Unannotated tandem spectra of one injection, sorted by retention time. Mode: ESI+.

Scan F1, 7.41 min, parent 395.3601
Abundant (40-100%) | 84.879, 139.153, 159.111, 195.123, 219.931, 313.171, 344.028, 377.324, 378.334, 393.284

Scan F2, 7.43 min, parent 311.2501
Abundant (40-100%) | 130.086, 157.034, 163.159, 188.828, 192.795, 195.869, 235.233, 251.178, 273.168, 303.182

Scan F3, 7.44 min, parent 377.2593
Abundant (40-100%) | 127.003, 133.088, 135.003, 139.151, 145.075, 159.111, 195.130, 261.139, 271.244, 336.232

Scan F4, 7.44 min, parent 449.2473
Abundant (40-100%) | 369.298
Less abundant (10-40%) | 370.302
Low abundance (0-10%) | 205.084, 242.932, 261.182, 275.341, 335.261, 371.328, 381.317, 416.744

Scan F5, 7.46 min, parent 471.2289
Abundant (40-100%) | 90.975, 264.207, 314.256, 325.200, 330.219, 371.102, 414.691, 422.211, 453.354, 469.312

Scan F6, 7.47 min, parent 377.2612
Abundant (40-100%) | 377.264
Less abundant (10-40%) | 356.762
Low abundance (0-10%) | 135.049, 219.854, 281.244, 311.156, 338.293, 339.733, 356.254, 375.232

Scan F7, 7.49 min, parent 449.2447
Abundant (40-100%) | 369.299
Less abundant (10-40%) | 121.061, 256.296, 351.193, 353.275, 356.213, 365.179, 370.301, 371.297, 446.400

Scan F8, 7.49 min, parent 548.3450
Abundant (40-100%) | 545.371, 545.727, 545.870, 546.360
Less abundant (10-40%) | 188.123, 205.118, 213.131, 251.135, 264.236, 380.222

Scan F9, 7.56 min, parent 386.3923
Abundant (40-100%) | 368.385, 369.382
Less abundant (10-40%) | 123.088, 132.989, 217.200, 239.240, 347.240, 363.200, 370.402, 384.272

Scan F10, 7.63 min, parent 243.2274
Abundant (40-100%) | 103.079, 136.118, 147.118, 149.128, 179.038, 196.212, 200.101, 207.216, 210.180, 241.140

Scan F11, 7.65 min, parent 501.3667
Abundant (40-100%) | 279.125, 366.721, 369.062, 398.181, 399.250, 479.946, 499.233, 499.345, 499.359, 499.378

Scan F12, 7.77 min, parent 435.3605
Abundant (40-100%) | 435.366
Less abundant (10-40%) | 239.145, 241.269, 299.202, 325.206, 330.298, 354.105, 369.293, 381.950, 394.246

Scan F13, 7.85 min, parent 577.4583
Abundant (40-100%) | 145.121
Less abundant (10-40%) | 126.154, 145.000, 146.127, 217.187, 235.147, 277.147, 313.213, 416.362, 575.397

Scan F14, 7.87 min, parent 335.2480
Abundant (40-100%) | 335.252
Less abundant (10-40%) | 91.053, 149.023, 152.049, 179.806, 193.057, 319.212, 333.165, 333.209, 333.278

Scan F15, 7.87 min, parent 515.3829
Abundant (40-100%) | 515.391
Less abundant (10-40%) | 513.355
Low abundance (0-10%) | 78.099, 149.100, 335.261, 354.273, 377.877, 381.200, 446.966, 462.016

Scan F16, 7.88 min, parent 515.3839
Abundant (40-100%) | 515.389
Less abundant (10-40%) | 513.279, 513.363
Low abundance (0-10%) | 121.056, 310.279, 317.713, 354.250, 379.170, 441.697, 476.051

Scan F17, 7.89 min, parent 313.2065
Abundant (40-100%) | 313.209
Less abundant (10-40%) | 83.089, 149.147, 232.214, 233.225, 243.060, 267.237, 277.213, 296.129, 311.254

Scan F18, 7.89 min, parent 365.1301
Abundant (40-100%) | 365.135
Low abundance (0-10%) | 199.052, 225.159, 307.281, 321.881, 328.052, 347.243, 354.438, 363.231, 363.295

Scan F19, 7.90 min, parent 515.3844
Abundant (40-100%) | 119.092, 126.139, 132.918, 165.063, 377.239, 441.957, 482.360, 497.399, 512.367, 513.142

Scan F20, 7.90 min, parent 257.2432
Abundant (40-100%) | 257.245
Less abundant (10-40%) | 97.106, 118.094, 139.118, 139.145, 144.108, 147.869, 209.088, 219.211, 238.225

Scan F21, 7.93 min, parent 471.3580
Abundant (40-100%) | 471.365
Low abundance (0-10%) | 82.064, 155.087, 191.151, 215.149, 282.072, 309.276, 313.270, 405.297, 429.307

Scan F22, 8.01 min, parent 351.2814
Abundant (40-100%) | 351.284
Low abundance (0-10%) | 190.200, 223.933, 289.295, 331.302, 338.377, 348.981, 349.171, 349.268, 349.320

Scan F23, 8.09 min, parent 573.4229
Abundant (40-100%) | 540.351, 540.861, 571.401
Less abundant (10-40%) | 140.082, 142.940, 315.874, 327.230, 456.760, 485.823, 518.815

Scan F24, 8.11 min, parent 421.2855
Abundant (40-100%) | 195.126, 405.358
Less abundant (10-40%) | 133.106, 171.177, 228.065, 234.190, 309.266, 357.194, 407.299, 419.309

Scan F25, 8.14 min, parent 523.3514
Abundant (40-100%) | 521.343, 523.358
Low abundance (0-10%) | 94.073, 157.102, 222.082, 240.096, 261.767, 451.303, 503.395, 520.370

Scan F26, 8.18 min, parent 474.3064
Abundant (40-100%) | 201.163, 271.241, 313.270, 315.295, 375.875, 387.251, 401.308, 453.343, 464.338, 471.835

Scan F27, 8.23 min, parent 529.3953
Abundant (40-100%) | 203.079, 207.975, 227.123, 262.169, 277.229, 293.139, 352.320, 374.322, 525.724, 527.652

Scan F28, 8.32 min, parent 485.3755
Abundant (40-100%) | 485.381
Less abundant (10-40%) | 107.086, 155.004, 272.291, 288.923, 351.287, 465.351, 482.806, 483.235, 483.395

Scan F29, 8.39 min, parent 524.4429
Abundant (40-100%) | 111.044, 249.161, 251.129, 264.933, 283.176, 455.266, 472.904, 507.429, 508.422, 522.602

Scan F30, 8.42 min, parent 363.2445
Abundant (40-100%) | 158.966, 363.248
Less abundant (10-40%) | 90.979, 158.843, 226.949, 226.970, 249.969, 251.135, 296.153, 340.938

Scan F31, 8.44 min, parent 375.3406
Abundant (40-100%) | 109.147, 114.990, 133.088, 151.095, 153.102, 174.939, 355.312, 361.363, 375.346
Less abundant (10-40%) | 274.248

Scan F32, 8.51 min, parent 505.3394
Abundant (40-100%) | 264.748, 267.257, 375.899, 463.354, 465.325, 479.959, 479.991, 480.301, 502.419, 503.331

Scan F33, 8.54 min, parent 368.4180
Abundant (40-100%) | 368.423
Less abundant (10-40%) | 113.037, 114.097, 119.085, 180.779, 215.181, 240.053, 355.902, 366.141
Low abundance (0-10%) | 300.968

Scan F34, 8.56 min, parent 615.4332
Abundant (40-100%) | 329.242, 330.244
Less abundant (10-40%) | 111.073, 127.075, 227.192, 233.113, 331.167, 441.154, 547.174, 579.329

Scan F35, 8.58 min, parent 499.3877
Abundant (40-100%) | 499.395
Less abundant (10-40%) | 193.027, 226.954, 377.931, 419.362, 433.338, 497.383
Low abundance (0-10%) | 263.182, 365.126, 496.328

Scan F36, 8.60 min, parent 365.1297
Abundant (40-100%) | 101.025, 209.186, 221.078, 224.912, 227.961, 281.912, 359.248, 362.359, 363.223, 363.281

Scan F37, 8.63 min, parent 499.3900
Abundant (40-100%) | 226.954
Less abundant (10-40%) | 121.908, 158.969, 184.102, 246.148, 362.925, 363.930, 390.364, 496.375, 497.344

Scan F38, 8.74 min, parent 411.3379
Abundant (40-100%) | 175.113, 239.181, 271.172, 313.069, 317.869, 343.250, 381.356, 384.834, 385.440, 394.887

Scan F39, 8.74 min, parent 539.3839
Abundant (40-100%) | 539.389
Less abundant (10-40%) | 93.125
Low abundance (0-10%) | 204.033, 320.918, 419.744, 510.344, 513.291, 536.288, 536.403, 537.852

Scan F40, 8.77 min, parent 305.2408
Abundant (40-100%) | 151.076, 158.958, 178.126, 195.134, 235.135

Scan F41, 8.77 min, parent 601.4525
Abundant (40-100%) | 213.046, 226.953, 479.527, 599.429
Less abundant (10-40%) | 337.693, 403.176, 451.954, 477.468, 550.858, 598.399

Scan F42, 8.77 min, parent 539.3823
Abundant (40-100%) | 539.389
Less abundant (10-40%) | 249.220, 314.264, 367.270, 428.141, 497.363, 521.453, 536.389, 537.237, 537.410

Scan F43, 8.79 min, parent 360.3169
Abundant (40-100%) | 226.953
Less abundant (10-40%) | 105.032, 134.114, 158.965, 161.207, 204.073, 292.156, 335.356, 354.337
Low abundance (0-10%) | 292.854

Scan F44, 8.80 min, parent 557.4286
Abundant (40-100%) | 226.955, 289.217, 333.387, 382.764, 507.459, 527.712, 536.462, 553.397, 553.901, 554.362

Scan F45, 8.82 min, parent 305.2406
Abundant (40-100%) | 232.096, 263.169, 303.133

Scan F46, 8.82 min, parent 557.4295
Abundant (40-100%) | 220.929, 283.180, 553.882, 554.380, 555.079
Less abundant (10-40%) | 217.922, 313.276, 420.884, 489.361, 554.887

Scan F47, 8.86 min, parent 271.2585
Abundant (40-100%) | 243.231
Less abundant (10-40%) | 117.091, 135.114, 157.124, 206.800, 211.206, 223.205, 245.237, 261.062, 261.243

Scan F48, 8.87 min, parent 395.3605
Abundant (40-100%) | 393.291, 395.366
Less abundant (10-40%) | 109.102, 121.103, 145.103, 147.117, 198.948, 199.139, 325.854, 355.163

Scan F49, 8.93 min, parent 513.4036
Abundant (40-100%) | 513.408
Less abundant (10-40%) | 129.958, 238.907, 242.923, 267.266, 308.898, 378.879, 448.760, 510.341, 511.342

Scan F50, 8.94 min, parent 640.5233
Abundant (40-100%) | 139.078, 203.119, 269.248, 343.991, 601.455, 621.989, 623.503, 638.618, 638.747, 638.935

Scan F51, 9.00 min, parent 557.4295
Abundant (40-100%) | 120.967, 241.217, 299.189, 465.884, 520.459, 522.167, 528.961, 552.906, 554.389, 555.431

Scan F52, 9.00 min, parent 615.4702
Abundant (40-100%) | 615.479
Less abundant (10-40%) | 612.493
Low abundance (0-10%) | 160.007, 273.162, 283.257, 328.024, 419.300, 583.875, 589.746, 594.396

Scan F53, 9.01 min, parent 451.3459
Abundant (40-100%) | 216.916, 218.920, 226.955, 260.031, 275.176, 319.152, 381.360, 431.385, 436.372, 449.390

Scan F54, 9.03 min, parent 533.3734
Abundant (40-100%) | 533.379
Less abundant (10-40%) | 122.099, 226.948, 280.254, 319.273, 367.877, 389.228, 530.380, 531.372, 531.863

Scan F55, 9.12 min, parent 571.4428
Abundant (40-100%) | 153.020, 214.156, 226.952, 231.212, 278.169, 303.692, 347.274, 429.271, 569.332, 569.453

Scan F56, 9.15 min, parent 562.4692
Abundant (40-100%) | 90.979, 226.954, 322.296, 425.268, 494.297, 538.706, 551.303, 559.427, 560.381, 560.717

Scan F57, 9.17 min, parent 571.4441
Abundant (40-100%) | 571.447
Less abundant (10-40%) | 178.985, 272.192, 289.231, 301.227, 319.184, 375.247, 394.132, 525.918, 569.432

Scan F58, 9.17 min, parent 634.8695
Abundant (40-100%) | 226.955, 362.926, 430.915, 498.906
Less abundant (10-40%) | 505.431, 566.890, 600.426, 600.917, 631.938, 634.877

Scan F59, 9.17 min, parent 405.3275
Abundant (40-100%) | 405.332
Less abundant (10-40%) | 164.877, 253.896, 279.222, 289.333, 331.106, 359.316, 362.295, 367.362, 389.311

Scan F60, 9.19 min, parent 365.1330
Abundant (40-100%) | 365.136
Less abundant (10-40%) | 226.956
Low abundance (0-10%) | 108.867, 127.911, 158.963, 243.777, 258.854, 268.126, 294.932, 299.192

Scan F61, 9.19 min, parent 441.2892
Abundant (40-100%) | 188.989, 276.829, 306.898, 316.724, 375.324, 390.379, 425.247, 438.403, 438.499, 439.295

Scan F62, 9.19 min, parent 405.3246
Abundant (40-100%) | 122.062, 178.988, 217.065, 226.966, 235.896, 267.107, 268.955, 337.101, 365.134, 403.323

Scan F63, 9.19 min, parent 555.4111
Abundant (40-100%) | 226.997, 421.148, 441.359, 521.385, 521.881, 539.533, 549.098, 552.371, 552.631, 553.387

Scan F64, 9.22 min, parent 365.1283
Abundant (40-100%) | 226.949
Less abundant (10-40%) | 158.964, 179.011, 183.813, 231.093, 243.099, 302.832, 321.310, 332.668, 355.128

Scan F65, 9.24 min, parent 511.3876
Abundant (40-100%) | 511.394
Less abundant (10-40%) | 226.947, 236.140, 243.945, 277.193, 381.336, 463.502, 468.990, 493.389, 506.052

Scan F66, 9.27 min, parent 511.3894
Abundant (40-100%) | 511.396
Less abundant (10-40%) | 226.952, 236.128, 306.899, 380.225, 442.293, 455.851, 458.059, 469.367, 479.322

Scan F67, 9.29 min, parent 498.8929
Abundant (40-100%) | 226.953
Less abundant (10-40%) | 158.964, 176.866, 225.273, 226.817, 227.959, 230.924, 362.927, 437.179, 475.058

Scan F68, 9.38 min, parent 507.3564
Abundant (40-100%) | 507.363
Less abundant (10-40%) | 195.892, 226.956, 235.145, 250.171, 437.359, 469.371, 504.362, 504.465, 505.384

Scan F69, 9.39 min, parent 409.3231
Abundant (40-100%) | 128.152, 153.121, 222.958, 226.952, 234.962, 235.130, 313.697, 353.069, 371.161, 397.173

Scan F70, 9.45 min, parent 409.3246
Abundant (40-100%) | 409.329
Less abundant (10-40%) | 98.089, 203.071, 319.952, 390.344, 407.195, 407.328
Low abundance (0-10%) | 371.164, 401.101, 404.753

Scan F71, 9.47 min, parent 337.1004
Abundant (40-100%) | 125.068, 170.176, 226.952, 233.247, 267.159, 292.779, 335.247, 335.287
Less abundant (10-40%) | 282.771

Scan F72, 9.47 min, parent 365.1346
Abundant (40-100%) | 365.137
Less abundant (10-40%) | 226.948
Low abundance (0-10%) | 158.966, 159.970, 203.068, 217.265, 243.100, 249.311, 363.182, 363.249

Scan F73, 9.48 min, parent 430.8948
Abundant (40-100%) | 226.950, 362.922
Less abundant (10-40%) | 149.072, 163.151, 311.288, 312.290, 320.868, 361.230, 428.377, 429.319

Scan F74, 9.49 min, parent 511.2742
Abundant (40-100%) | 142.938, 509.381
Less abundant (10-40%) | 160.952, 308.882, 410.072, 431.885, 473.371, 505.981, 508.258, 509.600

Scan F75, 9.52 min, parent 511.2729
Abundant (40-100%) | 142.939
Less abundant (10-40%) | 144.932, 147.120, 226.950, 262.253, 508.527, 509.385
Low abundance (0-10%) | 264.939, 294.956, 306.894

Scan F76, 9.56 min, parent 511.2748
Abundant (40-100%) | 142.939
Less abundant (10-40%) | 160.947, 203.164, 226.964, 242.198, 250.262, 311.058, 477.859, 508.235, 511.282

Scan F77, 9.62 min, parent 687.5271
Abundant (40-100%) | 380.897, 679.060, 684.498, 684.546, 684.813, 685.438, 685.489, 685.584, 685.941
Less abundant (10-40%) | 680.321

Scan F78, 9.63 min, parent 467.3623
Abundant (40-100%) | 362.840, 396.434, 465.369
Less abundant (10-40%) | 277.173, 327.072, 363.287, 403.324, 406.335, 438.869, 458.898

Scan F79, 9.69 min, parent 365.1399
Abundant (40-100%) | 365.137
Less abundant (10-40%) | 226.953
Low abundance (0-10%) | 158.888, 158.962, 228.947, 231.066, 239.086, 300.264, 363.174, 363.242

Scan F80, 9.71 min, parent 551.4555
Abundant (40-100%) | 551.459
Less abundant (10-40%) | 281.254, 363.936, 487.022, 511.287, 511.322, 517.477, 548.553, 549.438, 549.449

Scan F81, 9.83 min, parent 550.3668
Abundant (40-100%) | 550.373
Less abundant (10-40%) | 226.943, 259.031, 383.283, 515.345, 518.857, 519.306, 547.835, 548.555, 548.828

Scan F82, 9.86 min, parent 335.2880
Abundant (40-100%) | 191.182, 206.889, 265.175, 266.139, 313.830, 333.137, 333.163, 333.202, 333.318
Less abundant (10-40%) | 306.985

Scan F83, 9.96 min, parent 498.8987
Abundant (40-100%) | 226.952
Less abundant (10-40%) | 90.979, 158.961, 178.993, 275.130, 294.947, 362.924, 428.773, 430.912, 496.287

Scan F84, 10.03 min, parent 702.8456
Abundant (40-100%) | 430.914, 498.906, 566.892
Less abundant (10-40%) | 90.977, 128.996, 226.953, 228.960, 242.927, 294.939, 436.979

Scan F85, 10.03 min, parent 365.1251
Abundant (40-100%) | 107.058, 158.964, 170.077, 226.947

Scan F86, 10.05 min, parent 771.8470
Abundant (40-100%) | 112.963, 158.961, 226.950, 430.915, 467.884, 634.883, 635.876, 702.848, 749.821, 769.039

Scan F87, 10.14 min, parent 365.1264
Abundant (40-100%) | 365.130
Less abundant (10-40%) | 158.965, 209.984, 226.954, 242.158, 243.107, 313.146, 363.166
Low abundance (0-10%) | 209.938, 266.119

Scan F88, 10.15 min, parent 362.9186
Abundant (40-100%) | 158.963, 226.949
Less abundant (10-40%) | 180.995, 198.878, 210.772, 213.087, 226.838, 303.189, 306.912, 345.325

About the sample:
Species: Homo sapiens
Acquired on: maXis
Sample: clinical group: healthy; extract: ethanol-water (1:1); method: electrospray ionization (positive), C18 reverse phase, maXis Impact; material: skin swab
Dataset: 3D molecular analysis of skin surface -man -Woman. MS/MS Data
